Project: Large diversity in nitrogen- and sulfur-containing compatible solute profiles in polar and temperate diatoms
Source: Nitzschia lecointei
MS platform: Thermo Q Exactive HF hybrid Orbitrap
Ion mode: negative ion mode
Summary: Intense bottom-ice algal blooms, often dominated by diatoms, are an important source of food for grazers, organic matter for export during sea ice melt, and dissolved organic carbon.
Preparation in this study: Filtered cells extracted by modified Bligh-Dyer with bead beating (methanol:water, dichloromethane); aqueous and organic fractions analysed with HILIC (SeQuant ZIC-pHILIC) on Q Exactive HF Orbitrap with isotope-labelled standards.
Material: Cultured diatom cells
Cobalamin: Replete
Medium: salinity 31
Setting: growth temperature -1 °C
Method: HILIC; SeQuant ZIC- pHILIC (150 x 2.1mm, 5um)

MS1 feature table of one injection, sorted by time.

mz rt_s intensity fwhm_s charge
140.046 1158 2.5e5 7 -
134.071 1158 2.2e5 22 -
146.071 1158 2.2e5 16 -
191.057 1158 2.2e5 8 -
96.056 1158 2.2e5 29 -
67.029 1158 2.1e5 9 -
72.992 1158 1.8e5 58 -
123.019 1158 1.7e5 16 -
84.019 1158 1.5e5 7 -
156.056 1158 1.5e5 9 -
191.093 1158 1.4e5 16 -
142.040 1158 1.3e5 18 -
158.072 1158 1.3e5 8 -
162.078 1158 1.3e5 13 -
154.061 1158 7.9e4 5 -
84.008 1159 1.5e5 35 -
60.978 1160 2.2e5 25 -
228.089 1160 1.5e5 21 -
205.073 1160 1.4e5 10 -
60.974 1160 1.4e5 7 -
206.952 1160 1.2e5 22 -
149.035 1160 9.6e4 9 -
105.935 1161 2.0e5 8 -
222.915 1161 1.4e5 5 -
143.107 1161 1.3e5 23 -
90.009 1162 4.8e5 10 -
172.062 1162 2.6e5 23 -
144.056 1162 2.5e5 13 -
174.067 1162 2.3e5 10 -
184.062 1162 2.0e5 9 -
178.062 1162 1.5e5 16 -
174.078 1162 1.3e5 9 -
164.082 1162 1.2e5 8 -
202.073 1162 2.7e5 33 -
173.083 1162 2.3e5 34 -
176.046 1162 1.2e5 8 -
206.163 1163 8.1e4 7 -
60.957 1164 2.3e5 15 -
133.984 1164 1.5e5 62 -
101.060 1164 1.3e5 7 -
